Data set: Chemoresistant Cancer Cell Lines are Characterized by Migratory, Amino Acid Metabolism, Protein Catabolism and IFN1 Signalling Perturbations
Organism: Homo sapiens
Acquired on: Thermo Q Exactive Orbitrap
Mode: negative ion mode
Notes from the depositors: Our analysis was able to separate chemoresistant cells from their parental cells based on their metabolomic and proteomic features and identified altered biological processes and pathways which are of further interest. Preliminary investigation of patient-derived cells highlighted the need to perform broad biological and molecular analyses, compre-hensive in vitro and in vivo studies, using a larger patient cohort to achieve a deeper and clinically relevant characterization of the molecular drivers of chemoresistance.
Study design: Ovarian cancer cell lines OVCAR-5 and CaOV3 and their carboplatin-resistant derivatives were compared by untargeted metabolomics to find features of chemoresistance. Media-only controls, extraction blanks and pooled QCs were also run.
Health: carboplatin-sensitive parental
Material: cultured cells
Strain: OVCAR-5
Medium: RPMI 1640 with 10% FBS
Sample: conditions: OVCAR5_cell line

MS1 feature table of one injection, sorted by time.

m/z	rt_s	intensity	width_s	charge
466.6812	392	2.9e5	34	-
332.6594	392	2.7e5	29	-
477.6812	392	2.3e5	36	-
263.0708	393	3.3e5	35	-
292.8131	393	1.5e6	86	-
567.5563	394	9.6e5	93	-
470.6768	394	4.5e5	62	-
386.7488	394	4.0e5	39	-
316.8110	394	2.8e5	34	-
403.7043	394	2.4e5	63	-
559.6069	394	2.3e5	54	-
201.1748	395	4.9e5	9	-
223.8429	395	4.5e5	68	-
330.6620	395	2.4e5	27	-
187.8391	396	1.9e6	82	-
278.7698	396	4.0e5	52	-
128.9172	396	3.2e5	64	-
482.6944	396	2.5e5	63	-
565.5582	397	2.3e6	70	-
301.8129	397	6.1e5	65	-
290.0818	397	3.2e5	28	-
648.4955	397	2.3e5	25	-
563.5601	398	2.7e6	93	-
486.6451	398	1.4e6	54	-
559.5644	398	8.0e5	68	-
577.5750	398	6.8e5	45	-
391.7644	398	3.4e5	50	-
276.7727	398	3.2e5	26	-
238.7561	398	2.4e5	29	-
488.6433	399	1.3e6	54	-
377.7489	399	7.9e5	77	-
393.7623	399	7.6e5	60	-
304.7938	399	3.3e5	27	-
294.1791	399	3.2e5	57	-
318.8092	400	2.7e5	62	-
157.8745	401	2.4e5	45	-
178.8734	403	8.2e5	80	-
210.8821	404	2.0e6	78	-
575.5778	406	6.2e5	43	-
281.2483	406	2.3e5	25	-
297.8164	407	1.0e6	64	-
401.7058	408	1.0e6	60	-
390.7462	408	3.0e5	45	-
484.6480	409	5.5e5	54	-
280.7675	409	3.3e5	47	-
492.6365	411	2.9e5	28	-
564.5625	411	2.6e5	16	-
399.7098	412	2.5e6	63	-
579.5749	413	5.6e5	44	-
226.8770	413	4.5e5	51	-
664.5108	413	3.1e5	38	-
388.7485	413	5.9e5	45	-
171.1387	413	3.4e5	20	-
224.8788	414	5.2e5	49	-
394.7215	414	2.5e5	16	-
397.7124	415	2.7e6	63	-
395.7146	415	1.4e6	63	-
239.1398	415	2.4e5	63	-
849.6004	415	2.3e5	7	-
654.4901	416	9.5e5	56	-
301.7940	416	9.2e5	32	-
315.8093	416	8.5e5	45	-
219.8629	416	7.4e5	22	-
516.3302	416	6.6e5	25	-
385.2337	416	6.3e5	19	1
493.6746	416	3.2e5	34	-
574.5577	416	2.5e5	25	-
242.1756	416	2.4e5	23	-
227.2013	417	2.7e6	54	1
299.8147	417	1.3e6	62	-
456.6618	417	5.4e5	74	-
741.4239	417	5.0e5	21	-
402.7441	417	4.6e5	15	-
381.2025	417	4.5e5	55	-
152.0715	417	2.7e5	18	-
289.7958	417	2.5e5	43	-
490.6388	418	8.0e5	44	-
832.6047	418	3.2e5	15	-
632.3690	418	2.8e5	20	-
317.1389	418	2.4e5	22	-
221.1543	418	2.3e5	19	-
597.3037	419	1.8e6	32	1
199.1701	419	1.2e6	51	-
406.7399	419	5.0e5	25	-
317.8075	419	5.0e5	23	-
554.5945	419	3.5e5	36	-
212.8615	419	3.4e5	56	-
757.4339	419	2.5e5	9	-
154.0871	420	7.9e5	19	-
313.8115	420	7.3e5	23	-
392.7243	420	6.2e5	21	1
388.7269	420	4.0e5	17	-
739.4298	420	3.8e5	24	-
481.6582	420	3.3e5	25	-
549.2275	420	2.9e5	21	-
132.9292	420	2.6e5	23	-
473.3103	420	2.5e5	19	-
302.7956	420	2.4e5	35	-
143.1075	421	5.7e5	39	-
157.1231	421	4.8e5	46	-
310.7944	421	4.4e5	16	-
495.6732	421	3.8e5	15	-
775.4387	421	3.6e5	10	-
193.0502	421	3.4e5	9	-
589.1990	421	3.4e5	18	-
666.5090	421	3.3e5	44	-
513.2497	421	2.6e5	9	-
408.7381	421	2.5e5	22	-
448.3062	422	5.8e5	10	-
479.6587	422	4.4e5	17	-
569.2719	422	3.7e5	8	-
308.7950	422	3.4e5	25	-
333.0910	422	2.3e5	13	-
399.6657	423	2.5e6	6	-
492.5937	423	2.2e6	17	-
490.5956	423	2.0e6	16	-
494.5917	423	1.6e6	6	-
293.1756	423	1.4e6	59	-
407.6564	423	1.0e6	16	-
581.5263	423	9.9e5	17	-
650.4944	423	8.3e5	41	-
238.1082	423	7.9e5	37	-
390.7259	423	7.8e5	28	-
404.7422	423	7.3e5	25	-
549.2703	423	7.3e5	16	-
583.5241	423	6.9e5	17	-
488.5982	423	6.7e5	13	-
579.5279	423	6.6e5	22	-
221.8613	423	6.2e5	19	-
753.5100	423	6.2e5	11	1
465.6620	423	6.2e5	34	-
585.2029	423	5.5e5	31	-
135.9707	423	4.5e5	10	-
672.4560	423	4.3e5	17	-
91.0219	423	4.3e5	6	-
585.5220	423	3.5e5	24	-
965.6635	423	3.5e5	5	-
551.2701	423	3.5e5	12	-
235.1699	423	3.0e5	38	-
385.7329	423	3.0e5	40	-
487.3046	423	3.0e5	13	-
319.7599	423	2.8e5	15	-
552.5967	423	2.8e5	40	-
474.6601	423	2.8e5	46	-
458.6604	423	2.6e5	60	-
187.1339	423	2.6e5	5	-
149.1075	423	2.5e5	7	-
408.6922	423	2.4e5	10	-
288.1559	423	2.0e6	5	-
110.0245	423	1.4e6	4	-
149.0605	423	1.3e6	5	-
237.1242	423	1.3e6	16	-
174.0592	423	8.7e5	6	-
527.3440	423	8.7e5	15	1
171.1024	423	8.2e5	15	-
299.7958	423	7.8e5	21	-
181.9915	423	7.1e5	5	-
496.5889	423	7.1e5	22	-
287.1607	423	6.8e5	5	-
241.0716	423	6.4e5	7	-
587.2009	423	6.2e5	26	1
296.7968	423	5.9e5	41	-
281.0592	423	5.7e5	10	-
303.7916	423	4.7e5	17	-
285.2067	423	4.3e5	5	-
242.9946	423	4.2e5	5	-
452.6651	423	4.0e5	5	-
241.2169	423	3.8e5	27	-
230.8272	423	3.5e5	16	-
227.0920	423	3.3e5	9	-
545.5946	423	2.7e5	65	-
105.9320	423	2.6e5	11	-
312.7926	423	2.6e5	27	-
228.1595	423	2.4e5	5	-
313.7332	423	2.3e5	23	-
127.0398	424	2.2e6	4	-
145.0867	424	1.1e6	5	-
157.0866	424	1.0e6	6	-
241.9960	424	1.0e6	5	2
189.1131	424	8.4e5	3	-
142.0997	424	7.8e5	5	-
130.9309	424	7.0e5	20	-
454.6637	424	6.4e5	57	-
228.8290	424	4.2e5	12	-
670.4579	424	3.6e5	28	-
169.0868	424	3.3e5	4	-
745.4228	424	3.1e5	20	-
184.0614	424	3.1e5	7	-
522.2833	424	3.1e5	22	-
165.0555	425	2.5e6	4	-
1031.5521	425	2.4e6	5	1
236.0925	425	2.1e6	5	-
579.2150	425	2.1e6	4	-
652.4921	425	1.5e6	48	-
365.7311	425	1.3e6	137	-
323.1065	425	9.8e5	5	-
414.9692	425	9.7e5	5	-
363.7329	425	8.9e5	128	-
203.0019	425	8.8e5	4	-
213.0764	425	8.6e5	5	-
743.4229	425	7.0e5	9	-
185.0816	425	5.9e5	6	-
226.0174	425	5.5e5	5	-
656.4888	425	5.2e5	23	-
199.0609	425	4.9e5	6	-
464.3016	425	4.9e5	4	-
271.1914	425	4.7e5	4	-
416.9684	425	4.7e5	5	-
173.1180	425	4.0e5	5	-
648.4965	425	3.0e5	15	-
241.1442	425	2.8e5	6	-
309.1729	425	2.7e5	60	-
220.0645	426	2.5e6	3	-
157.0503	426	2.4e6	5	-
135.0446	426	1.8e6	5	-
275.1036	426	1.6e6	4	-
376.0137	426	1.5e6	5	-
206.0820	426	1.3e6	4	-
378.0119	426	9.3e5	5	-
233.1025	426	8.5e5	3	-
193.0068	426	8.2e5	4	-
159.1025	426	8.0e5	4	-
135.0919	426	7.2e5	4	-
105.0014	426	7.1e5	4	-
143.0711	426	7.0e5	4	-
187.0973	426	5.9e5	9	-
375.0300	426	5.8e5	5	-
88.2626	426	5.6e5	4	-
229.0501	426	4.9e5	4	-
201.1130	426	3.9e5	5	-
185.0452	426	3.8e5	5	-
472.6648	426	3.5e5	15	-
461.6660	426	3.5e5	21	-
127.0762	426	3.0e5	7	-
92.0670	426	2.8e5	10	-
173.0815	426	2.8e5	5	-
224.0927	426	2.4e5	4	-
513.1539	427	2.8e6	4	-
188.0925	427	2.8e6	4	-
283.8008	427	2.7e6	37	-
454.1105	427	2.7e6	16	-
301.7668	427	2.7e6	5	-
203.8687	427	2.4e6	26	-
205.8661	427	2.3e6	19	-
203.0492	427	2.1e6	3	-
376.1329	427	2.0e6	4	-
394.6956	427	1.9e6	5	-
241.1191	427	1.9e6	4	-
209.0452	427	1.9e6	4	-
287.7971	427	1.7e6	34	-
294.7980	427	1.6e6	20	-
374.7314	427	1.6e6	37	-
206.0457	427	1.6e6	3	-
328.1510	427	1.5e6	3	-
211.0581	427	1.5e6	4	-
423.1221	427	1.5e6	3	-
116.9339	427	1.4e6	34	-
481.6298	427	1.4e6	4	-
390.6995	427	1.3e6	5	-
483.6276	427	1.2e6	5	-
99.0449	427	1.1e6	3	-
372.7333	427	1.0e6	35	-
188.0352	427	1.0e6	4	-
376.7294	427	1.0e6	35	-
155.0347	427	1.0e6	4	-
292.8004	427	9.7e5	20	-
298.1896	427	9.1e5	6	-
396.6937	427	9.1e5	5	-
130.0330	427	9.0e5	3	-
257.0776	427	8.9e5	4	-
307.7608	427	8.6e5	6	-
156.0665	427	8.0e5	4	-
173.0449	427	7.7e5	4	-
257.5124	427	7.2e5	4	-
463.6636	427	7.1e5	36	-
142.0507	427	7.1e5	5	-
144.0452	427	7.0e5	3	-
383.7350	427	6.7e5	25	-
237.9603	427	6.5e5	3	-
259.0752	427	6.2e5	3	-
485.6258	427	6.2e5	5	-
170.0820	427	6.1e5	3	-
273.1317	427	6.0e5	5	-
150.0349	427	5.9e5	3	-
572.5604	427	5.7e5	5	-
570.5621	427	5.1e5	4	-
207.8651	427	5.0e5	16	-
479.6306	427	4.4e5	6	-
574.5571	427	4.2e5	5	-
467.6601	427	3.4e5	24	-
378.7279	427	3.2e5	23	-
202.0534	427	3.0e5	6	-
114.9359	428	2.2e6	87	-
635.3509	428	1.2e6	10	-
144.0664	428	7.6e5	6	-
227.5496	428	6.1e5	16	-
218.8279	428	4.8e5	8	-
515.0239	428	4.5e5	18	-
137.0830	428	2.8e5	3	-
143.0347	429	4.0e5	34	-
860.5148	430	7.0e5	6	1
292.8121	431	5.9e5	12	-
244.1548	431	5.3e5	13	-
636.3505	431	4.5e5	11	1
191.8349	431	2.6e5	10	-
199.8838	432	1.0e6	23	-
189.0677	432	3.3e5	10	-
312.7759	432	2.3e5	8	-
306.1553	433	8.6e5	15	-
205.8163	433	2.8e5	16	-
185.8859	433	2.7e5	13	-
281.9084	433	2.3e5	5	-
169.8731	433	7.2e5	24	-
200.1652	433	3.2e5	13	-
279.9108	433	2.7e5	7	-
289.4722	433	2.3e5	16	-
579.9508	434	1.1e6	16	1
395.7147	434	2.3e5	27	-
266.4784	435	4.3e5	17	-
884.4880	435	2.7e5	13	-
577.9530	436	1.0e6	17	-
518.0251	436	6.0e5	16	-
578.9455	437	7.4e5	22	-
258.5112	437	3.5e5	16	-
657.3163	438	2.8e6	15	1
516.0286	438	9.0e5	17	-
517.0254	438	3.6e5	18	-
883.4840	439	6.2e5	14	-
267.4775	439	3.7e5	20	-
470.0274	439	2.7e5	13	1
390.7255	439	2.5e5	32	-
254.6973	440	3.6e5	12	-
288.4732	440	3.2e5	16	-
520.0201	440	2.6e5	16	-
534.9538	440	2.6e5	16	-
576.9456	442	6.9e5	19	-
96.9354	443	2.7e6	14	-
384.6999	444	7.1e5	137	-
205.7947	444	3.4e5	7	-
203.7972	444	3.0e5	5	-
147.0661	446	3.7e5	21	-
87.0449	446	3.6e5	21	-
159.8866	447	7.6e5	55	-
230.7659	447	7.5e5	45	-
205.8059	447	2.5e5	11	-
178.0177	447	2.4e5	16	-
229.1334	448	5.4e5	20	-
178.8657	448	4.3e5	41	-
136.9279	448	2.3e5	25	-
203.8025	448	2.3e5	6	-
176.8675	449	5.2e5	52	-
138.0558	450	3.8e5	14	-
141.9204	450	3.7e5	36	-
234.7612	451	8.9e5	57	-
212.7998	451	8.3e5	37	-
216.7950	451	6.6e5	43	-
161.8844	451	5.3e5	53	-
267.0902	452	3.2e5	14	-
98.9336	453	1.6e6	88	-
232.7636	453	1.2e6	73	-
214.7976	453	1.2e6	39	-
236.7585	453	3.6e5	36	-
194.8337	454	3.0e5	17	-
133.0416	454	2.6e5	12	-
191.0824	454	2.4e5	18	-
292.7328	454	2.3e5	10	-
196.8317	456	2.6e5	66	-
247.9986	459	4.5e5	12	-
371.2176	459	2.5e5	37	-
85.0293	460	2.3e5	18	-
205.8002	461	3.9e5	5	-
281.0882	461	3.8e5	13	-
203.8028	461	3.1e5	7	-
265.9649	463	5.1e5	14	-
267.9623	464	4.0e5	13	-
150.0557	464	3.0e5	13	-
144.0299	465	3.2e5	11	-
176.0562	465	2.4e5	15	-
177.0224	466	1.1e6	15	1
204.0332	466	6.5e5	14	-
299.7958	466	3.2e5	70	-
294.8197	466	2.8e5	10	-
294.7194	466	2.7e5	21	-
675.3886	468	1.4e6	26	1
205.7933	468	3.0e5	15	-
207.8642	468	2.6e5	31	-
168.0499	470	3.2e5	23	-
296.7278	470	2.3e5	41	-
660.3635	471	1.3e6	14	1
646.3849	471	3.4e5	17	-
321.6964	471	2.9e5	12	-
280.0250	471	2.7e5	33	-
394.6600	471	2.4e5	72	-
589.1990	471	2.3e5	18	-
255.0883	473	2.5e5	18	-
479.1957	474	1.0e6	19	1
194.0489	474	5.2e5	14	-
205.8056	474	4.4e5	45	-
586.3274	474	2.3e5	14	-
662.3665	474	2.3e5	13	-
